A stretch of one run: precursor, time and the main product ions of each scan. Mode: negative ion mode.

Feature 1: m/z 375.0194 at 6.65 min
(59.0148 23);(74.0303 23);(87.0551 23);(88.0371 23);(98.0206 23);(100.0425 70);(110.0295 23);(114.0165 23);(115.0496 23);(119.0476 23);(124.0370 23);(126.0119 23);(126.0245 47);(128.0358 23);(145.0984 70);(146.0478 23);(150.0191 23);(155.0482 70);(158.1234 23);(167.0487 23);(168.0253 1000);(174.0378 47);(180.0711 23);(183.9896 23);(184.0030 47);(184.1154 70);(185.0470 23);(202.1220 70);(215.1526 94);(239.1467 47);(257.1593 94);(272.0908 47);(272.1001 23);(301.1513 210);(359.0444 47);(375.0230 117)

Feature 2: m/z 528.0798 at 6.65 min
(102.0595 80);(128.0342 133);(146.0427 1000);(147.0446 27);(147.0548 27);(171.0478 53);(174.0415 106);(177.0332 27);(215.0619 53);(247.0466 27);(249.0493 27);(274.1529 27);(337.0482 80);(359.0444 375);(360.0382 27);(381.0169 53);(528.0775 53)

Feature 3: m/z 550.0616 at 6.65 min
(145.0561 25);(146.0478 99);(168.0290 74);(174.0397 50);(285.1184 25);(329.1421 74);(353.0233 50);(353.0339 25);(357.9217 50);(358.9779 25);(359.0417 1000);(360.0489 25);(381.0114 74);(381.0992 25);(402.9985 50);(403.0126 50);(415.0302 25);(550.0552 523)

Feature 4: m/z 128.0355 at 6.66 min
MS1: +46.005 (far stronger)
(82.0311 1000)

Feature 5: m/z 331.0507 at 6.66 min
(57.9745 28);(78.9590 138);(85.0296 28);(99.0024 28);(102.0553 138);(128.0374 199);(145.0917 28);(146.0461 1000);(152.9974 55);(171.0074 55);(188.9747 28);(201.9982 138);(269.0423 55);(313.0193 55)

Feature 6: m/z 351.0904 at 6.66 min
(58.0291 86);(59.0159 172);(78.9590 172);(88.0372 258);(96.9717 86);(102.0539 172);(114.0166 172);(128.0359 172);(129.0187 172);(130.0470 172);(130.0582 86);(146.0444 258);(146.0563 86);(147.0276 258);(154.0560 86);(156.0313 172);(171.0000 172);(173.0235 172);(174.0379 1000);(178.0124 86);(188.9901 86);(196.0043 86);(196.0121 86);(202.0062 86);(209.0403 86);(221.0438 86);(275.0518 86)

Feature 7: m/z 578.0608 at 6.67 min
(174.0360 38);(179.0563 38);(180.0447 38);(181.0435 38);(307.1010 38);(359.0445 76);(381.0115 76);(387.0363 1000);(388.0293 38);(409.0122 38);(430.9821 76);(431.0084 113)

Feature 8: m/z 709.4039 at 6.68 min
(119.0338 9);(153.0687 17);(170.0935 9);(174.0379 17);(178.0574 9);(196.0672 17);(214.0863 82);(415.0188 9);(435.1695 43);(437.2561 9);(448.0047 9);(472.0526 9);(489.2135 9);(649.9872 9);(650.0123 17);(678.0909 9);(679.3356 9);(679.3832 26);(691.3605 9);(691.4122 9);(707.1630 9);(709.4030 1000)

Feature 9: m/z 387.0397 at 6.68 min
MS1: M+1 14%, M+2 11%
(58.0248 47);(59.0083 47);(70.0273 47);(88.0437 235);(106.0251 47);(114.0240 94);(128.0294 47);(130.0501 94);(143.0424 188);(143.0558 94);(152.0359 94);(154.0123 94);(156.0277 47);(168.0289 235);(174.0396 1000);(178.0085 188);(188.9880 47);(196.0238 521);(211.9819 47);(211.9963 47);(217.0114 47);(233.0066 47);(238.9988 94);(262.0357 94);(271.9933 47);(272.0095 94);(299.0650 47);(325.1112 47);(327.0218 94);(327.9881 94);(328.0033 47);(343.0178 47);(343.0516 47);(345.0272 188);(369.0251 94);(387.0443 526)

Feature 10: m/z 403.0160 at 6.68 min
(59.0126 200);(89.0220 200);(114.9998 200);(115.0496 200);(145.0594 200);(146.0409 200);(168.0252 1000);(174.0321 200);(178.0066 200);(196.0218 1000);(211.9881 200);(342.9788 200);(343.1011 200);(345.0220 200);(360.9931 400);(387.0415 600);(403.0152 800)

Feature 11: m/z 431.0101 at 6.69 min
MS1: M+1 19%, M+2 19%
(154.0088 199);(158.9265 66);(168.0271 66);(178.0047 66);(178.0178 199);(196.0080 133);(196.0238 1000);(218.0020 133);(251.9871 66);(290.0316 66);(305.9912 66);(315.9893 133);(340.9987 66);(370.9766 66);(371.9678 66);(371.9895 66);(387.0221 66);(388.9956 332);(389.9856 66);(402.9954 66);(412.9828 133);(431.0138 332)

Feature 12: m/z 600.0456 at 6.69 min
(88.0437 76);(114.0180 76);(174.0377 1000);(175.0457 76);(196.0277 76);(217.9957 76);(371.9543 76);(387.0581 76);(409.0204 153);(415.0156 76);(415.0328 153);(430.9934 76);(431.1218 76);(556.2579 76);(556.2943 76);(600.0367 153);(600.0504 153)

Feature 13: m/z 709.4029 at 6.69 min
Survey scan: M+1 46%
(174.0396 1000);(415.0242 333);(437.2616 333);(452.2136 333);(600.2397 333);(650.0261 333);(679.3459 333);(679.3826 667)

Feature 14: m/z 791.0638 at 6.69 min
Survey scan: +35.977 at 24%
(174.0377 758);(578.0346 152);(578.0582 152);(606.0441 455);(606.0683 152);(615.9951 152);(709.3912 1000);(710.3870 152)

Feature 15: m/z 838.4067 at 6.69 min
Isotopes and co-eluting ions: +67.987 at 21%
(174.0340 45);(691.0754 45);(709.3725 89);(709.4099 89);(710.3646 45);(710.4095 45);(809.4088 45);(838.4069 1000)

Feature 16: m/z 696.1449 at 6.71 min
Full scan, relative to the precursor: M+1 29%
(346.0540 26);(397.0240 8);(408.0211 22);(429.0474 32);(540.0369 17);(550.0554 6);(664.1096 189);(665.1166 22);(693.9381 7);(696.1423 1000)

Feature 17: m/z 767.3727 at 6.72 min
(98.0192 7);(102.0482 14);(115.0482 7);(115.0858 21);(116.0359 21);(128.0343 21);(146.0512 7);(167.0487 14);(174.0416 7);(201.0786 7);(353.0313 7);(524.2453 7);(569.2682 7);(581.9979 7);(621.3115 14);(692.3178 7);(707.0286 7);(707.9517 7);(707.9741 7);(737.3680 21);(737.3909 21);(749.3361 14);(749.3707 7);(758.3598 7);(764.9211 7);(764.9794 14);(765.0922 7);(767.3636 1000)

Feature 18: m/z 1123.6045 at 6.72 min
(174.0397 14);(346.0488 55);(408.0097 14);(437.0916 74);(438.0909 14);(599.3559 14);(625.1807 14);(718.1311 27);(784.0703 14);(784.0899 27);(784.1411 252);(785.1133 14);(785.1684 27);(910.1658 14);(1064.0873 14);(1093.5826 14);(1120.0457 14);(1121.0382 14);(1121.0664 14);(1123.5990 1000)

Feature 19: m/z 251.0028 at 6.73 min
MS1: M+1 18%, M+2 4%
(43.0010 81);(76.9690 16);(85.0310 91);(101.0076 16);(101.0217 33);(102.9673 16);(111.0075 33);(111.0253 33);(120.9718 49);(129.0204 175);(134.9754 33);(138.9864 33);(144.9970 33);(155.0151 132);(160.9686 33);(160.9775 81);(161.0025 16);(168.0200 16);(169.0342 16);(170.9707 16);(188.9845 1000);(189.9825 16);(189.9941 16);(214.9776 16);(232.9877 16)

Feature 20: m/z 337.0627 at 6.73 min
(43.0001 22);(59.0170 44);(61.9874 22);(102.0553 524);(103.0400 22);(103.0585 22);(124.0403 22);(128.0343 343);(129.0156 22);(144.0308 22);(146.0479 1000);(147.0294 66);(168.0219 110);(168.0382 66);(169.0068 22);(169.0215 22);(188.9864 137);(189.9883 44);(301.0223 22)

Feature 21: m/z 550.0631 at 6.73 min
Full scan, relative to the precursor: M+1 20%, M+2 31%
(168.0273 36);(243.0238 73);(312.9474 36);(329.1525 36);(346.0359 36);(346.0647 36);(352.9999 36);(357.9221 36);(359.0447 1000);(360.0092 36);(360.0412 73);(381.0227 36);(381.0913 36);(490.0222 73);(510.0932 36);(510.1186 109);(510.1377 36);(511.1220 36);(548.3302 36)

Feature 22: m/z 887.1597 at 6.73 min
(346.0464 32);(437.0742 32);(447.9931 32);(448.0139 32);(490.0035 64);(490.0222 64);(511.9864 32);(550.0128 32);(550.0326 64);(573.0330 32);(686.0804 64);(708.0718 32);(718.0638 32);(718.1165 96);(718.1466 64);(719.0732 32);(719.1071 32);(740.0723 64);(740.0953 32);(784.1573 96);(785.1452 32);(806.0955 32);(806.1273 64);(828.0855 32);(828.1138 32);(855.1231 129);(856.1054 64);(887.1510 1000)

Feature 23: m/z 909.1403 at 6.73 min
(529.3057 49);(741.0665 25);(806.1194 49);(855.1395 49);(877.0892 25);(877.1475 49);(887.1384 74);(887.1636 99);(887.1929 25);(888.1725 49);(909.1407 1000)

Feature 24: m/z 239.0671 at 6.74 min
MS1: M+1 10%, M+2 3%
(59.0138 1000);(61.9885 333);(74.9898 333);(110.0738 333);(142.9250 333);(147.0311 333);(149.0107 333);(179.0545 667);(195.1358 333);(223.0246 333)

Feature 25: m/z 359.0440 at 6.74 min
(59.0159 51);(72.0084 25);(88.0451 25);(100.0398 76);(102.0511 25);(113.0360 51);(114.0136 25);(114.0511 25);(115.0060 51);(115.0588 25);(119.0492 51);(122.0219 25);(124.0356 51);(128.0248 25);(128.0391 25);(132.0304 25);(134.0644 25);(135.0717 51);(136.0452 25);(141.1031 25);(141.9724 25);(145.0545 25);(150.0692 76);(153.0705 25);(168.0255 1000);(169.9654 25);(174.0380 25);(174.0454 25);(180.0731 51);(195.0828 25);(196.0654 25);(197.0543 25);(272.0887 127);(272.1212 51);(341.0459 76);(359.0447 315)

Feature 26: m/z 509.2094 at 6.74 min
(78.9540 250);(114.0527 500);(115.0512 250);(127.0473 250);(139.0493 500);(143.0460 250);(153.0775 250);(200.0639 250);(214.0803 750);(243.0260 250);(244.0918 500);(244.1028 250);(269.1231 250);(288.1208 500);(299.1214 250);(346.0490 500);(346.0699 750);(378.1483 750);(382.2003 250);(382.2168 250);(426.2146 250);(435.1581 250);(435.1786 250);(456.2152 250);(465.1815 500);(479.2021 250);(509.2082 1000)

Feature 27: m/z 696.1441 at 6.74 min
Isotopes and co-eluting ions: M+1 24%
(158.9250 9);(346.0542 40);(367.0821 7);(397.0130 7);(408.0071 23);(429.0447 12);(540.0438 15);(664.1136 191);(665.1098 11);(693.9681 9);(696.1426 1000)

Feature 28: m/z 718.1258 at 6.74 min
(146.0479 8);(335.0677 8);(337.0692 8);(346.0516 24);(397.0158 8);(399.6997 8);(407.9929 8);(408.0270 8);(429.0214 8);(429.0331 8);(429.0680 8);(448.0080 8);(489.9942 8);(540.0372 8);(540.0667 8);(550.0425 8);(664.1100 40);(665.0844 8);(665.1243 16);(665.1388 8);(686.0878 133);(687.0634 8);(687.1003 24);(687.1334 16);(696.1278 320);(696.3243 8);(697.1106 8);(697.1589 40);(715.8514 8);(718.1277 1000)

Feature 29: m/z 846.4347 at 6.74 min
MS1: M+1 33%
(529.9653 121);(562.0101 61);(664.1027 61);(664.1245 121);(686.0657 61);(686.1099 182);(696.1315 436);(696.1575 483);(696.1797 182);(697.1440 121);(718.1127 534);(718.3462 61);(719.0996 121);(719.1222 242);(784.4052 61);(802.4134 182);(828.4009 61);(828.4414 61);(846.4384 1000)

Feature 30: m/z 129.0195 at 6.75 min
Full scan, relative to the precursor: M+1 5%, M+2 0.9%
(85.0297 1000)

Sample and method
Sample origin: Homo sapiens
Mass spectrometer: ABI Sciex 6600 TripleTOF
This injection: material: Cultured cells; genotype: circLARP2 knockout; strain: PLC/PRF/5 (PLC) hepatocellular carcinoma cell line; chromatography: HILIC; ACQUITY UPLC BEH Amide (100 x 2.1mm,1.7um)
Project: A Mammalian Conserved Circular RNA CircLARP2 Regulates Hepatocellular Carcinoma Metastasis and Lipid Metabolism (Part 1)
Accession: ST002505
